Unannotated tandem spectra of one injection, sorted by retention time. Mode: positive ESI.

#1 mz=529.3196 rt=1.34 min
strong (>30%): 529.325
medium (5-30%): 59.063 469.154 469.179 476.375
weak (<5%): 89.060 133.097 184.078 195.027 386.276 511.290 520.390

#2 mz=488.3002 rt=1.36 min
strong (>30%): 133.065 249.113 415.216 488.303
medium (5-30%): 119.085 135.082 141.093 151.076 177.125 231.101 275.161 291.161 309.158 309.174 391.329 425.231 453.405 471.269 471.292 471.341
weak (<5%): 129.053 285.282

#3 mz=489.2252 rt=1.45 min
strong (>30%): 59.063 489.225
medium (5-30%): 119.086 416.222 472.278
weak (<5%): 133.064 237.087 249.103 295.155 424.904

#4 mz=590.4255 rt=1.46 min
strong (>30%): 590.423
medium (5-30%): 291.235 531.243 573.397
weak (<5%): 71.087 89.061 104.109 121.066 133.086 146.984 165.089 177.113 193.122 221.144 247.200 247.211 273.220 277.217 335.260 407.261 415.232 447.259 529.374 545.322 545.348 588.402

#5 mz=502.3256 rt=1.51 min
strong (>30%): 361.272 484.281 485.347
medium (5-30%): 119.085 133.085 189.162 203.182 269.226 287.237 291.233 330.275 359.205 443.273
weak (<5%): 62.063 89.059 91.055 95.089 121.063 165.089 177.113 247.205 313.276 319.281 441.240 443.253 485.296 500.766

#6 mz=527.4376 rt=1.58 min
strong (>30%): 59.063 219.180 328.202 449.220 468.270 502.340 520.344
medium (5-30%): 104.112 184.076 217.015

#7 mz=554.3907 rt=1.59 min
strong (>30%): 184.073 496.338
medium (5-30%): 554.396
weak (<5%): 478.327

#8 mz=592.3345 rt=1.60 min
strong (>30%): 592.335
medium (5-30%): 533.261 547.269 557.460
weak (<5%): 104.103 104.108 119.085 133.065 146.979 195.033 279.120 387.294 413.193 463.368 493.388 518.295 518.330 529.322 534.268 534.338 539.456 575.249 575.338 575.388 575.403 575.429 575.464 590.450

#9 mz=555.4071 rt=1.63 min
strong (>30%): 497.343
medium (5-30%): 184.073 479.334 496.340
weak (<5%): 104.107 185.077

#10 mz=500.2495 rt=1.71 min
strong (>30%): 104.109 184.072 185.079 186.078 482.336 497.349
medium (5-30%): 86.098 105.114 106.113 125.004 187.082 188.079 261.115 277.209 313.282 314.285 374.972 444.277 447.373 481.338 481.352 483.354 496.342

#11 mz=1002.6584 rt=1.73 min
strong (>30%): 1002.658
medium (5-30%): 496.336 518.319 991.666
weak (<5%): 104.107 184.067 459.247 478.332 510.360 534.283 534.310 754.991 992.679

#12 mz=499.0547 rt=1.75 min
strong (>30%): 184.073 185.076 186.077 480.334
medium (5-30%): 86.098 87.100 104.108 105.112 124.999 187.082 481.339
weak (<5%): 60.082 106.114 127.006 166.064 260.117 313.272 315.279 457.140 478.325

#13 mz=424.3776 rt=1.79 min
strong (>30%): 239.149 407.337
medium (5-30%): 89.061 133.086 177.112
weak (<5%): 151.097 195.122

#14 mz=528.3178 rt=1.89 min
strong (>30%): 528.325
medium (5-30%): 104.108 469.289 504.344
weak (<5%): 86.098 161.017 162.945 184.078 260.929 313.279 339.292 345.306 387.288 419.187 425.265 431.182 441.216 445.255 457.201 475.210 478.251 478.268 478.330 487.207 498.782 504.274 511.396 526.633

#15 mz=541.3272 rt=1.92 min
strong (>30%): 541.329
medium (5-30%): 104.106 339.291 496.335 511.799 523.429
weak (<5%): 184.072 203.048 219.174 236.978 263.238 281.243 299.256 321.209 339.218 457.199 459.425 475.191 475.217 481.177 487.427 488.415 501.226 504.265 504.339 505.424 506.426 524.438

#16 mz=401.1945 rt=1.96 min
strong (>30%): 401.195
medium (5-30%): 341.187
weak (<5%): 59.066 85.031 149.023 281.174 289.064 301.147 319.197 384.226

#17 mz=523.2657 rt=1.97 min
strong (>30%): 184.073 505.348
medium (5-30%): 104.108 105.111 125.000 185.076
weak (<5%): 86.097 258.110 340.293 504.344 521.688 523.268

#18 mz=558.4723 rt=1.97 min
strong (>30%): 281.246 299.258 317.268 505.423 523.433 541.449 558.466
medium (5-30%): 165.126 179.141 189.162 207.174 225.185 245.227 261.206 263.238 415.205 417.305 487.415
weak (<5%): 109.103 119.086 123.121 127.110 133.100 149.130 155.144 193.160 197.152 498.234

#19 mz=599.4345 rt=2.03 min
strong (>30%): 319.194 599.442
medium (5-30%): 59.062 337.206 470.238 526.293
weak (<5%): 179.108 184.073 219.173 346.176 364.181 470.221 564.475 582.353

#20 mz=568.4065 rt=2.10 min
strong (>30%): 510.357
medium (5-30%): 184.073 492.344 568.409
weak (<5%): 104.107

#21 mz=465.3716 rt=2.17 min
strong (>30%): 213.052 259.014 283.172 465.373
medium (5-30%): 89.060 113.002 133.084 147.021 165.033 195.036 235.150 281.052 283.188 293.302 293.316 311.314 345.211 402.339 409.125 447.308 448.104 448.214 448.243
weak (<5%): 159.016

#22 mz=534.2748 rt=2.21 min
strong (>30%): 433.153 534.273
medium (5-30%): 244.997 321.029 377.091 489.216
weak (<5%): 478.207

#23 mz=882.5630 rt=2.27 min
strong (>30%): 195.122 377.326 394.352
weak (<5%): 352.325 532.271 533.269 533.300 549.295 550.301

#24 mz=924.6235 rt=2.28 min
strong (>30%): 195.122 377.325 394.350
medium (5-30%): 924.620
weak (<5%): 531.286 548.299 804.396

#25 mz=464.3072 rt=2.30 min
strong (>30%): 292.300 310.313 383.320 429.331 446.305
medium (5-30%): 121.103 142.023 155.011 171.139 390.271 390.292 411.313 429.344 431.100 446.079 446.286
weak (<5%): 81.068

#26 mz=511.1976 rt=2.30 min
strong (>30%): 455.133 511.198
medium (5-30%): 184.073 493.347
weak (<5%): 104.108 105.110 124.998 185.077 328.290 473.146 492.360

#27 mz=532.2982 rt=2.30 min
strong (>30%): 119.086 120.089 473.262
medium (5-30%): 104.108 133.066 134.068 146.980 236.154 263.131 307.114 398.200 412.188 487.243
weak (<5%): 91.059 117.069 218.118 235.115 244.107 264.129 264.145 308.134 327.283 327.298 397.199 411.165 530.548 530.602

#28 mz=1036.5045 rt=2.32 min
strong (>30%): 531.273 548.297 1036.512
medium (5-30%): 397.201 547.270
weak (<5%): 119.083 411.181 489.217 506.372

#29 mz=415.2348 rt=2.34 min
strong (>30%): 295.195 313.205
medium (5-30%): 119.087 331.215 355.216 373.232
weak (<5%): 295.119 296.205

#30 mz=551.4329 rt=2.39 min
strong (>30%): 295.196 534.287 551.428
medium (5-30%): 119.086 120.089 133.066 238.168 279.115 310.139 313.204 478.185 491.235
weak (<5%): 59.060 107.087 119.099 134.067 135.081 136.090 184.073 195.038 232.991 236.145 237.166 298.136 309.145 356.284 357.286 414.209

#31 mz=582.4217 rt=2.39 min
strong (>30%): 524.370
medium (5-30%): 184.074 582.426
weak (<5%): 506.361

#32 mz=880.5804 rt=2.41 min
strong (>30%): 531.274 548.296
medium (5-30%): 333.297 350.327 397.200 820.555 880.593
weak (<5%): 119.085 151.099 411.186 524.370 546.333 820.603

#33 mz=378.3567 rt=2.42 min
strong (>30%): 378.359
medium (5-30%): 257.971 279.099 297.012 361.241
weak (<5%): 121.099 279.082

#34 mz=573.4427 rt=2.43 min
strong (>30%): 453.186 555.436
medium (5-30%): 116.968 195.031 471.187 471.205 513.346 515.234 543.342 543.356 546.377
weak (<5%): 146.983 554.335

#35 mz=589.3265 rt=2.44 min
strong (>30%): 589.325
medium (5-30%): 59.063
weak (<5%): 531.272 572.476

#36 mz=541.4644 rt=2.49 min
strong (>30%): 133.086 327.201 328.205 524.422
medium (5-30%): 89.061 134.090 177.112 178.116
weak (<5%): 90.064 221.137 239.149 283.174 284.175 506.427 539.722

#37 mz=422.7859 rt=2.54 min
strong (>30%): 323.227 422.788
medium (5-30%): 112.990 184.075 240.102 321.211 339.231
weak (<5%): 57.074 71.090 86.101 104.108 118.920 131.082 184.097 195.128 224.105 280.766 296.048 341.235 341.254 405.291

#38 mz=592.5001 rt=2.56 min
strong (>30%): 557.452 575.467
medium (5-30%): 265.219 279.232 403.355 433.168 441.375 461.359 475.378 506.355 521.453 539.435 539.469 543.336
weak (<5%): 149.130 261.223 277.226 319.257 321.022 340.251 350.693 389.333 407.342 413.341 420.355 425.336 521.426 534.382

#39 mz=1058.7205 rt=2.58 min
strong (>30%): 1058.720
medium (5-30%): 524.372 1047.732
weak (<5%): 104.109 506.355 506.390 525.381 538.384 546.351 562.331 1048.719 1055.322

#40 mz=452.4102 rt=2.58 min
strong (>30%): 239.150 435.369
medium (5-30%): 89.061 133.086 177.112
weak (<5%): 195.123

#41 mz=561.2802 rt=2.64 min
strong (>30%): 561.286
medium (5-30%): 59.063
weak (<5%): 355.312 367.205 501.268 543.473 552.823 559.471

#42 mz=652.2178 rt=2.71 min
strong (>30%): 635.288
medium (5-30%): 184.073 579.220
weak (<5%): 104.108 599.813

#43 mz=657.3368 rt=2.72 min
strong (>30%): 640.314
medium (5-30%): 583.247 584.252 637.305 638.307 639.306 657.333
weak (<5%): 527.186 528.184 581.242 582.245

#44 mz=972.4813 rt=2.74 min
strong (>30%): 637.305
medium (5-30%): 581.242 654.331 972.480

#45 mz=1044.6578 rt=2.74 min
strong (>30%): 391.341 408.368
medium (5-30%): 195.123 637.306 1044.655
weak (<5%): 524.368 581.246 974.934 984.525

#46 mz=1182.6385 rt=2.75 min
strong (>30%): 546.354 1182.649
medium (5-30%): 487.280 545.417 546.411 637.290
weak (<5%): 659.319 919.472

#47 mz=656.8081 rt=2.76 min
strong (>30%): 583.248 639.312
medium (5-30%): 527.185 581.241 582.243 637.306
weak (<5%): 526.183 638.309 654.332 656.815

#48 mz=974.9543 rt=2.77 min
strong (>30%): 637.303 659.289 974.958
medium (5-30%): 581.238 582.244 638.308 639.306 640.320 654.327
weak (<5%): 583.241 655.336 656.334 660.305 966.454

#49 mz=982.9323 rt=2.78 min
strong (>30%): 637.309 654.333 675.262
medium (5-30%): 581.248 660.287 675.237 675.295
weak (<5%): 637.361 638.288 659.306

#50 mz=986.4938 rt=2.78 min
strong (>30%): 637.305 654.331 682.364 986.498
medium (5-30%): 581.246 638.310 639.309 659.288 660.286 675.256
weak (<5%): 655.319 655.348 656.313 656.344 659.313 676.268 677.267 683.369

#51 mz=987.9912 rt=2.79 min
strong (>30%): 637.303 638.312 639.303 655.340 682.366 683.368 684.363 987.995
medium (5-30%): 351.281 581.234 582.249 583.253 637.330 638.287 639.323 640.310 654.325 657.354 682.339 682.396 917.975
weak (<5%): 581.265 638.340 656.340

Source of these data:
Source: Homo sapiens
Sample: clinical group: stopped therapy within 6 months due to arthralgia; treatment: aromatase inhibitor therapy; time: 3 months; material: serum; method: positive mode
Study: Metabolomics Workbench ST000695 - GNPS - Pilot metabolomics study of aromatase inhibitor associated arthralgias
